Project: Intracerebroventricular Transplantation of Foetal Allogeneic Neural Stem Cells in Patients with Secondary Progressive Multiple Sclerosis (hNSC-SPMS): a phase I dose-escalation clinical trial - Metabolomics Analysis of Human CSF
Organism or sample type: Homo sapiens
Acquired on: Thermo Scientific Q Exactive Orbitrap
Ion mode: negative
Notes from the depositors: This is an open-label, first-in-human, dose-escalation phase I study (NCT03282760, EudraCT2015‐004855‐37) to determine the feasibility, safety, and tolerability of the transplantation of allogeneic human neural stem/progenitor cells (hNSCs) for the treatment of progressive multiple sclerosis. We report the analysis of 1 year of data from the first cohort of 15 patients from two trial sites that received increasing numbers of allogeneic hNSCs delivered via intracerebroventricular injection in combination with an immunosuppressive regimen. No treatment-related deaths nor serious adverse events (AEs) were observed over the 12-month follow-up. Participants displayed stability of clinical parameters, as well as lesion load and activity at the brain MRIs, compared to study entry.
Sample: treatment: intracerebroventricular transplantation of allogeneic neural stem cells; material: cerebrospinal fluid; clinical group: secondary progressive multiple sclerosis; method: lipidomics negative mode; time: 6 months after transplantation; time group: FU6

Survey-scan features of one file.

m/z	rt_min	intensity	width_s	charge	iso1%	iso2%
202.108	4.43	1.0e4	8	-	-	-
180.939	4.43	8.5e3	4	-	-	-
683.323	4.43	8.3e3	4	-	-	-
150.055	4.43	7.7e3	4	-	-	-
297.153	4.44	4.2e4	70	-	-	-
278.188	4.44	2.0e4	67	-	-	-
205.090	4.44	1.5e4	65	-	-	-
695.300	4.44	1.1e4	7	-	-	-
301.024	4.44	9.8e3	21	-	-	-
199.097	4.44	9.3e3	5	-	-	-
215.129	4.44	8.9e3	10	-	-	-
196.097	4.44	8.2e3	6	-	-	-
228.111	4.44	8.0e3	4	-	-	-
761.391	4.45	1.7e4	71	-	-	-
286.000	4.45	1.2e4	26	-	-	-
279.164	4.45	1.1e4	28	-	-	-
300.044	4.45	1.0e4	10	-	-	-
144.869	4.45	9.8e3	14	-	-	-
425.276	4.45	8.9e3	6	-	-	-
361.013	4.45	8.9e3	4	-	-	-
265.148	4.46	5.7e4	67	-	-	-
455.165	4.46	1.4e4	35	-	-	-
497.168	4.46	1.2e4	18	-	-	-
236.985	4.46	1.1e4	26	-	-	-
225.149	4.46	1.0e4	4	-	-	-
298.157	4.46	9.2e3	10	-	-	-
177.967	4.46	8.2e3	3	-	-	-
186.924	4.46	7.8e3	4	-	-	-
273.979	4.47	2.3e4	32	-	-	-
181.053	4.47	1.8e4	35	-	-	-
673.099	4.47	1.3e4	21	-	-	-
429.124	4.47	9.9e3	5	-	-	-
477.214	4.48	3.6e4	59	-	-	-
156.102	4.48	1.0e4	20	-	-	-
413.222	4.48	9.1e3	12	-	-	-
191.857	4.48	8.8e3	25	-	-	-
301.145	4.48	7.2e4	71	-	-	-
227.108	4.48	4.8e4	74	-	-	-
263.950	4.48	3.6e4	35	-	-	-
567.297	4.48	1.6e4	60	-	-	-
433.121	4.48	1.1e4	7	-	-	-
279.233	4.48	9.5e3	18	-	-	-
242.176	4.49	5.9e4	81	-	-	-
339.200	4.49	5.1e4	65	-	-	-
171.888	4.49	3.6e4	55	-	-	-
214.189	4.49	8.5e3	8	-	-	-
139.006	4.50	4.5e4	64	-	-	-
238.969	4.50	9.1e3	10	-	-	-
655.159	4.50	8.7e3	7	-	-	-
207.139	4.50	8.2e3	7	-	-	-
187.108	4.50	6.4e3	4	-	-	-
325.185	4.51	8.4e4	68	-	-	-
288.031	4.51	7.1e4	63	-	-	-
511.234	4.51	3.3e4	62	1	35	-
312.173	4.51	1.9e4	63	-	-	-
222.678	4.51	1.3e4	14	-	-	-
187.133	4.51	9.0e3	7	-	-	-
277.184	4.51	9.7e4	65	-	-	-
137.027	4.51	1.5e4	90	-	-	-
503.202	4.51	1.5e4	32	-	-	-
649.010	4.51	1.4e4	25	-	-	-
475.384	4.51	9.0e3	9	-	-	-
747.137	4.51	8.6e3	5	-	-	-
417.192	4.52	5.0e4	41	-	-	-
490.254	4.52	8.6e3	15	-	-	-
146.866	4.53	1.1e4	3	-	-	-
597.100	4.53	7.5e3	4	-	-	-
387.027	4.54	4.0e4	32	-	-	-
527.256	4.54	1.7e4	46	-	-	-
468.289	4.54	9.1e3	13	-	-	-
197.118	4.54	8.6e3	10	-	-	-
199.108	4.54	7.5e3	7	-	-	-
418.196	4.54	1.4e4	33	-	-	-
367.358	4.54	7.6e3	5	-	-	-
159.904	4.55	9.6e3	19	-	-	-
524.081	4.55	8.1e3	4	-	-	-
160.097	4.55	7.8e3	4	-	-	-
347.974	4.55	7.5e3	5	-	-	-
224.032	4.56	4.1e4	22	-	-	-
489.250	4.56	2.9e4	36	-	-	-
299.259	4.56	1.8e4	60	-	-	-
165.058	4.56	1.5e4	60	-	-	-
285.271	4.56	1.3e4	68	-	-	-
371.157	4.56	1.2e4	50	-	-	-
135.044	4.56	9.0e3	5	-	-	-
297.280	4.56	8.6e3	5	-	-	-
220.014	4.56	7.7e3	12	-	-	-
227.129	4.56	7.4e3	5	-	-	-
155.070	4.56	7.2e3	3	-	-	-
438.177	4.56	1.4e4	29	-	-	-
164.071	4.56	9.1e3	10	-	-	-
171.066	4.56	7.9e3	7	-	-	-
701.334	4.57	2.0e4	41	1	55	-
228.111	4.57	9.3e3	12	-	-	-
225.149	4.57	7.8e3	6	-	-	-
211.929	4.57	7.5e3	4	-	-	-
375.182	4.58	7.2e4	67	-	-	-
524.112	4.58	1.6e4	30	-	-	-
209.085	4.58	1.3e4	62	-	-	-
171.014	4.58	1.0e4	18	-	-	-
